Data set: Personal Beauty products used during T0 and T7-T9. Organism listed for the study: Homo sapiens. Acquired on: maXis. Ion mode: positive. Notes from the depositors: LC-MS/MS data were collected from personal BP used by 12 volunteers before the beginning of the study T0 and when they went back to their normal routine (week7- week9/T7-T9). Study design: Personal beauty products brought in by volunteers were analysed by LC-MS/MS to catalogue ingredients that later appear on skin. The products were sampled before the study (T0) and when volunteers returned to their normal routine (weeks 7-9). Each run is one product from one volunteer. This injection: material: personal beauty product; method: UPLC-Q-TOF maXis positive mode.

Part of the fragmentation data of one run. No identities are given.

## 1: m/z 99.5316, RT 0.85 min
99.043 40
99.000 28
98.982 100

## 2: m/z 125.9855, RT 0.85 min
91.022 100

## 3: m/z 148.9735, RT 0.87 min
130.964 35
130.927 49
130.007 50
129.965 46
128.054 100
118.006 45
114.044 35
107.086 31
105.039 54
99.002 53

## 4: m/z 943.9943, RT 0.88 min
944.000 100
941.642 5
940.264 16
931.221 16
867.880 10
844.127 9
818.865 9
780.988 10
772.920 13
755.860 11
730.691 8
716.920 12
714.989 10
689.043 8
641.977 15
567.915 12
520.321 4
440.667 4
211.134 14
157.087 17

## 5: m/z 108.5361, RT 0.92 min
99.249 10
98.867 7
98.723 8
98.513 100
97.512 34
89.507 30
87.004 33
77.997 27

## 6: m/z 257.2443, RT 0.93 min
257.244 100
241.141 40
222.109 28
198.193 45
85.061 12

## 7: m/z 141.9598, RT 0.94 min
124.037 100
90.912 50

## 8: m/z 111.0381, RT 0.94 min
99.014 100
99.000 54
97.028 43
96.010 51
91.026 36
88.022 98
79.019 53
74.950 42

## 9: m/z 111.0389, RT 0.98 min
108.020 28
102.031 44
99.013 83
97.028 100
96.009 31
88.022 36
87.003 53

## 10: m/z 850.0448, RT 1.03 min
846.878 26
808.989 28
808.091 36
807.987 100
738.163 20
675.972 48
653.339 26
635.956 31
600.066 21
590.916 44
583.964 39
583.027 18
557.052 25
435.042 19
432.744 20
389.904 37
309.976 23
246.958 26
236.952 31
227.920 32
164.962 35
157.082 21

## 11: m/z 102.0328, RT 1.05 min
99.594 34
96.201 35
90.529 40
88.022 100
81.521 49

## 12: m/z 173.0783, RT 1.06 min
173.079 100
154.072 35
148.980 24
146.056 43
118.068 38
114.091 53

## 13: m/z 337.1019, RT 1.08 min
319.278 92
297.237 86
292.992 34
285.923 100
281.050 54
253.151 82
146.025 44
107.952 30

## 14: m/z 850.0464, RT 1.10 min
809.014 21
808.000 100
697.891 23
695.000 27
689.064 25
675.976 56
659.084 21
655.965 30
636.032 26
603.070 37
566.992 29
563.976 30
450.908 25
394.483 23
348.963 49
342.991 27
339.935 29
320.954 29
256.910 26
236.958 24
227.930 24
157.082 43

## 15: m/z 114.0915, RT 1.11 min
114.090 100
103.521 38
91.542 33

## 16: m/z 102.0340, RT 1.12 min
97.029 49
88.022 100
84.960 29
79.018 25

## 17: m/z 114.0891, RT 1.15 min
114.091 100
81.987 13
79.944 31

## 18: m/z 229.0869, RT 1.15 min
213.190 47
212.063 21
204.972 37
189.114 59
171.101 34
163.935 48
159.967 66
151.040 100
129.055 12
128.958 51
105.935 14

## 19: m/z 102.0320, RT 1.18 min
97.037 22
88.024 100
84.958 72
79.016 100

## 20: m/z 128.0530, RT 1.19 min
125.830 46
115.006 62
114.043 83
111.039 64
109.066 100
109.031 37
99.000 49
97.036 72
96.030 66
83.083 71

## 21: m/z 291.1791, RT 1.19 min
287.991 18
284.926 9
275.251 4
274.197 15
273.237 11
273.191 11
266.921 12
258.924 11
257.053 8
247.089 11
203.098 10
179.072 14
161.056 13
160.058 19
158.088 28
157.085 100
132.062 26
107.073 24
89.060 16

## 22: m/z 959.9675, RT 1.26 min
958.015 55
957.951 47
943.980 55
940.185 80
936.738 21
915.431 59
910.967 45
885.941 18
853.063 38
787.033 52
765.466 9
763.526 83
729.086 20
712.737 65
679.750 48
641.116 33
466.808 86
341.924 47
158.086 100
157.082 79
156.040 88

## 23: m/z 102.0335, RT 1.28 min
97.028 57
91.001 23
88.022 100
79.021 88

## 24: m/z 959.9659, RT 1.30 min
959.960 100
958.007 37
955.080 31
947.862 8
817.432 21
757.167 24
709.874 23
693.958 26
678.854 23
675.408 10
673.152 15
645.149 21
559.124 23
512.578 5
443.681 20
368.938 33

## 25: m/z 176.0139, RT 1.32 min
176.012 100
160.797 54
159.973 46
159.069 10
158.982 54
158.964 46
158.005 57
148.081 48
136.948 49
135.942 48
117.937 42
115.976 36
106.989 68

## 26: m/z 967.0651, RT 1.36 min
962.978 4
924.022 23
923.003 25
922.005 100
801.167 14
791.020 12
789.992 12
789.953 9
740.775 22
675.945 26
656.993 16
640.803 14
565.941 20
463.293 9
446.721 19
365.137 24
329.970 36
326.969 19
321.934 24
256.973 24
248.927 41
192.059 22

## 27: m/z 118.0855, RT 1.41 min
118.084 100
100.027 17
83.023 20

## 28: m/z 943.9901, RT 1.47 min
943.990 100
934.360 9
883.156 9
863.353 12
840.440 9
806.940 16
793.679 13
793.091 14
709.921 19
661.214 14
634.494 12
614.025 12
592.402 22
574.115 6
550.928 15
542.269 3
542.209 11
435.022 16
421.981 16

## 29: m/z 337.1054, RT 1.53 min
337.105 100
335.198 20
315.256 26
291.127 19
278.895 3
255.100 17
254.288 4
204.017 19
203.070 19
195.024 16
157.087 23
101.054 5

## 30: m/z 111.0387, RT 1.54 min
111.039 68
108.033 100
100.041 50
99.918 20
98.966 17
96.007 67
90.104 66
87.002 70
